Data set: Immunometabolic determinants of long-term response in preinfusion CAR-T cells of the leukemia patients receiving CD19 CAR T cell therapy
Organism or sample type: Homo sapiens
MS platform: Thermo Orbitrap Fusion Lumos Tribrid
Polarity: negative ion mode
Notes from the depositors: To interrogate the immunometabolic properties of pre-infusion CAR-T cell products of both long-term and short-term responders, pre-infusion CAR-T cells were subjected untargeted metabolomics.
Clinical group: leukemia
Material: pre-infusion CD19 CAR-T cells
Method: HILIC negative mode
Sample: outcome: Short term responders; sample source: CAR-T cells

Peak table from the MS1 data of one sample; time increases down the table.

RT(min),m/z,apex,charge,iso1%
7.46,478.934,3.9e4,-,-
7.46,176.929,3.2e4,-,-
7.46,442.949,3.0e4,-,-
7.47,116.972,1.5e5,-,-
7.50,518.871,2.9e4,-,-
7.51,141.023,1.1e5,-,-
7.51,336.964,9.6e4,-,-
7.51,157.971,4.7e4,-,-
7.51,436.869,3.4e4,-,-
7.51,202.022,2.9e4,-,-
7.53,111.020,2.5e5,-,-
7.53,496.890,3.1e4,-,-
7.53,202.033,2.8e4,-,-
7.54,141.024,7.8e4,-,-
7.55,236.953,5.2e4,-,-
7.55,178.291,3.0e4,-,-
7.55,200.987,2.6e4,-,-
7.56,94.981,2.4e5,-,-
7.56,88.004,1.9e5,-,-
7.56,556.856,2.6e4,-,-
7.58,112.999,2.6e5,-,-
7.58,213.017,2.9e4,-,-
7.58,578.838,2.7e4,-,-
7.61,100.004,1.3e5,-,-
7.61,275.054,2.9e4,-,-
7.62,133.014,1.9e5,-,-
7.62,257.028,1.5e5,-,-
7.62,175.025,1.2e5,-,-
7.62,88.040,1.0e5,-,-
7.62,139.001,9.4e4,-,-
7.62,99.009,9.1e4,-,-
7.62,279.010,7.0e4,-,-
7.62,300.992,6.0e4,-,-
7.62,170.043,4.9e4,-,-
7.62,215.017,4.7e4,-,-
7.62,130.051,2.2e5,1,7
7.62,276.943,1.5e5,-,-
7.62,91.030,1.3e5,-,-
7.62,278.997,7.2e4,-,-
7.63,115.040,2.0e5,-,-
7.63,212.054,7.9e4,-,-
7.63,496.835,3.6e4,-,-
7.63,145.062,2.9e4,-,-
7.63,330.956,2.7e4,-,-
7.66,112.999,2.7e5,-,-
7.66,202.112,3.1e4,-,-
7.67,336.910,1.7e5,-,-
7.67,202.047,6.2e4,-,-
7.67,516.810,4.0e4,-,-
7.68,92.928,1.8e5,-,-
7.68,116.025,1.7e5,-,-
7.68,94.925,1.4e5,-,-
7.68,118.970,6.0e4,-,-
7.68,290.883,3.1e4,-,-
7.68,226.085,3.0e4,-,-
7.69,248.973,2.3e5,-,-
7.69,474.854,6.8e4,-,-
7.69,328.959,6.5e4,-,-
7.69,438.923,4.3e4,-,-
7.69,212.065,3.4e4,-,-
7.70,202.058,1.5e5,-,-
7.70,396.931,1.0e5,-,-
7.70,89.814,3.2e4,-,-
7.70,337.910,3.0e4,-,-
7.71,116.025,1.7e5,-,-
7.71,91.030,1.3e5,-,-
7.71,414.887,9.1e4,-,-
7.71,396.876,6.6e4,1,22
7.71,456.843,4.8e4,-,-
7.71,360.946,4.6e4,-,-
7.71,186.089,2.7e4,-,-
7.72,87.009,1.6e5,-,-
7.72,202.058,1.4e5,-,-
7.72,356.920,3.0e4,-,-
7.73,112.999,2.5e5,-,-
7.73,252.978,6.7e4,-,-
7.75,113.989,4.0e4,-,-
7.78,398.930,6.1e4,-,-
7.78,392.906,2.7e4,-,-
7.79,194.906,5.1e4,-,-
7.79,141.010,3.4e4,-,-
7.80,121.030,1.6e5,-,-
7.80,91.030,1.2e5,-,-
7.83,202.043,6.5e4,-,-
7.83,202.473,6.4e4,-,-
7.83,286.951,4.8e4,-,-
7.83,202.036,3.6e4,-,-
7.84,91.030,1.2e5,-,-
7.84,200.055,1.0e5,-,-
7.84,376.892,3.7e4,-,-
7.85,176.009,3.0e4,-,-
7.86,242.176,4.2e4,-,-
7.87,358.974,3.0e4,-,-
7.88,178.294,3.4e4,-,-
7.88,374.094,2.1e5,-,-
7.88,293.176,8.4e4,-,-
7.88,126.905,2.8e4,-,-
7.88,279.010,2.6e4,-,-
7.89,72.993,1.9e5,-,-
7.89,292.016,9.7e4,-,-
